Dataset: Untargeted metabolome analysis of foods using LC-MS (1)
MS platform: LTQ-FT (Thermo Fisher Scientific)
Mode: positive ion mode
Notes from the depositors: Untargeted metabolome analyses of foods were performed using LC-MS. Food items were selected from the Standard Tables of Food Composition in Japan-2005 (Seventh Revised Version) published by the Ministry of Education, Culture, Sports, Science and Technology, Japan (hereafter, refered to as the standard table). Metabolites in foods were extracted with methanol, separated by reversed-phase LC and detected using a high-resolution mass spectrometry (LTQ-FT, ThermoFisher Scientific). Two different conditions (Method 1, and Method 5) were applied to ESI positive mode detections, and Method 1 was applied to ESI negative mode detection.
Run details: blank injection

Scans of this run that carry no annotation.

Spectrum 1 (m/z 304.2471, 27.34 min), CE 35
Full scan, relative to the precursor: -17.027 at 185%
{"peak_mz": [193.2159,241.2329,257.8312,259.0125,262.9566,264.3253,268.0351,276.7153,280.8767,286.8184], "intensity": [3,5,11,44,26,6,23,3,4,100]}

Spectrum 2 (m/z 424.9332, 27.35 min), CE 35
{"peak_mz": [159.0928,215.2482,235.1311,239.2854,367.7068,379.0659,379.9175,381.1522,406.8418,409.9453], "intensity": [23,90,21,18,94,100,19,18,55,26]}

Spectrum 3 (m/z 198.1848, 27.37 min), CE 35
{"peak_mz": [68.9441,80.9593,83.0232,95.0199,96.9200,106.9111,111.0312,121.0265,156.9662,180.0768], "intensity": [32,57,65,39,100,41,30,37,42,64]}

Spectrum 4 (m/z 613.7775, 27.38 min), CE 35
{"peak_mz": [265.1659,357.3220,414.8983,572.7291,595.4668,597.0540,605.5181], "intensity": [10,35,10,25,90,40,100]}

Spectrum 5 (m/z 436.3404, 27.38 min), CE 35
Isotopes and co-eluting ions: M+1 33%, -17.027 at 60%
{"peak_mz": [279.1542,391.0005,394.9397,419.1710,422.1545], "intensity": [6,100,3,3,3]}

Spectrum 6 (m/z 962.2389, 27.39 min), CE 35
{"peak_mz": [309.2266,901.2272,917.1491,926.4685], "intensity": [46,90,46,100]}

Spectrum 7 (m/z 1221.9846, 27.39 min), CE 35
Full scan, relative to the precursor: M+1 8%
{"peak_mz": [666.2556,858.0433,878.0189,978.3127,990.1176,991.2844,1036.5143,1090.0723,1091.0264,1221.9865], "intensity": [6,13,34,33,39,15,7,76,14,100]}

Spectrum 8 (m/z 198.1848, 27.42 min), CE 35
{"peak_mz": [80.9859,83.0369,93.0611,94.9502,96.9978,107.0264,114.0438,121.0588,156.9292,180.1205], "intensity": [25,74,25,39,100,35,27,54,59,38]}

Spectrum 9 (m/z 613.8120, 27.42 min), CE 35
{"peak_mz": [264.7787,358.0880,475.2607,501.1418,577.9382,596.2990,597.8861,605.7079], "intensity": [14,45,100,10,13,70,57,56]}

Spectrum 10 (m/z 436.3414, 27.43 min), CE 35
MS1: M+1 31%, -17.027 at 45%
{"peak_mz": [149.0094,390.2220,391.0223,391.7845,400.0721,405.8524,419.1532], "intensity": [2,6,100,2,2,4,6]}

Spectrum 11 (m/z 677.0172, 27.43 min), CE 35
{"peak_mz": [353.3073,445.3929,558.6511,619.7337,630.8096,649.3543,656.3592], "intensity": [50,40,100,36,33,51,71]}

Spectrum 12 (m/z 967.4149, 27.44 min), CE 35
{"peak_mz": [679.8876,930.6821,949.3176,951.6401], "intensity": [100,15,52,55]}

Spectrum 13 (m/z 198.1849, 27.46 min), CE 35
{"peak_mz": [71.9891,86.0662,93.0079,96.9948,99.9508,107.0558,121.1156,128.0217,134.9831,155.9038], "intensity": [26,100,39,41,56,25,27,24,27,17]}

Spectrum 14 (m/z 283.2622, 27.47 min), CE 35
{"peak_mz": [109.0424,128.8749,162.9685,177.0782,195.1625,241.0926,241.9471,247.2540,265.2003,267.0831], "intensity": [5,5,9,12,6,12,7,34,100,5]}

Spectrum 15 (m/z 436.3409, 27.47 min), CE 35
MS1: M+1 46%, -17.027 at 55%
{"peak_mz": [149.1899,205.0650,279.0869,345.3821,351.1163,391.1624,394.8686,421.7695], "intensity": [3,4,4,3,3,100,3,4]}

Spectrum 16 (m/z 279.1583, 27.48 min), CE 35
{"peak_mz": [148.9238,155.0063,166.9853,221.0010,230.2246,232.9085,237.1450,238.0637,249.1218,261.2628], "intensity": [91,24,100,15,17,36,34,37,14,53]}

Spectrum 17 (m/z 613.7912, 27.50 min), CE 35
{"peak_mz": [375.1956,429.2194,487.8332,565.1391,590.6674,595.1588], "intensity": [28,46,76,100,22,97]}

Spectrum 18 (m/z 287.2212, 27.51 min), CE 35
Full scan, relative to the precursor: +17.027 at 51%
{"peak_mz": [174.9227,199.1595,214.0973,223.0284,224.9738,232.2704,240.7784,246.0052,269.0962,275.2216], "intensity": [43,21,28,27,42,22,30,30,100,22]}

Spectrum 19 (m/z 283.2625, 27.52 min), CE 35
{"peak_mz": [135.0593,163.0233,176.9648,192.1854,199.1795,221.0918,241.2399,241.9690,247.2802,265.2335], "intensity": [7,4,19,5,5,6,8,5,31,100]}

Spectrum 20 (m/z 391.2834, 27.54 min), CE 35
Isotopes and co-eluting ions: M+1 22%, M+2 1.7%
{"peak_mz": [148.9760,149.9906,166.9003,246.0269,260.2063,280.0685,322.9969,350.8922,351.8677,383.3166], "intensity": [99,100,29,16,34,64,15,38,13,17]}

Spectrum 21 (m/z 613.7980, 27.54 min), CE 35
{"peak_mz": [283.1931,307.6864,359.1961,415.4944,536.8011,572.2658,575.8298,586.2438,588.8061,597.6094], "intensity": [28,25,41,41,22,100,49,23,67,23]}

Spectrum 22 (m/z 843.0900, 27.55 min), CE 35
{"peak_mz": [439.1507,825.5045], "intensity": [100,67]}

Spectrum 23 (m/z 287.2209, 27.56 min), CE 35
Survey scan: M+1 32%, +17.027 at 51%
{"peak_mz": [174.8819,224.9536,227.2407,242.9792,245.1410,258.2483,259.3205,267.0535,269.2977,274.1329], "intensity": [28,50,56,45,24,25,23,32,100,45]}

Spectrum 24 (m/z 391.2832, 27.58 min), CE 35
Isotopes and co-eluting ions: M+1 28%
{"peak_mz": [148.9837,149.9364,152.8676,166.9477,167.8946,261.8097,278.8513,280.0042,332.1785,362.3236], "intensity": [100,58,7,19,17,16,26,60,11,7]}

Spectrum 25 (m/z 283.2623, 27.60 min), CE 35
{"peak_mz": [124.9922,147.1032,163.1150,169.1656,176.9737,183.2054,237.0322,241.1468,247.1614,265.2388], "intensity": [7,11,11,9,7,8,6,27,38,100]}

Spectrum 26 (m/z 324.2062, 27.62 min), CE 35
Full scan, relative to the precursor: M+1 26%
{"peak_mz": [212.1129,268.2050], "intensity": [4,100]}

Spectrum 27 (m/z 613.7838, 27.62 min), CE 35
{"peak_mz": [176.0780,206.1065,356.9718,455.4196,507.5389,515.5715,568.4765,572.9686,596.1375,603.4211], "intensity": [34,20,16,100,39,20,66,29,51,49]}

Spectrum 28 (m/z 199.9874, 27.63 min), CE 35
{"peak_mz": [112.0376,158.9447], "intensity": [3,100]}

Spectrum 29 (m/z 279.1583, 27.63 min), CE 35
{"peak_mz": [148.9371,204.8681,237.9496,241.9145,243.1826,261.1292], "intensity": [9,100,4,3,8,13]}

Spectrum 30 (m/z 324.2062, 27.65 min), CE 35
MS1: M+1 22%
{"peak_mz": [212.1288,268.1663], "intensity": [3,100]}
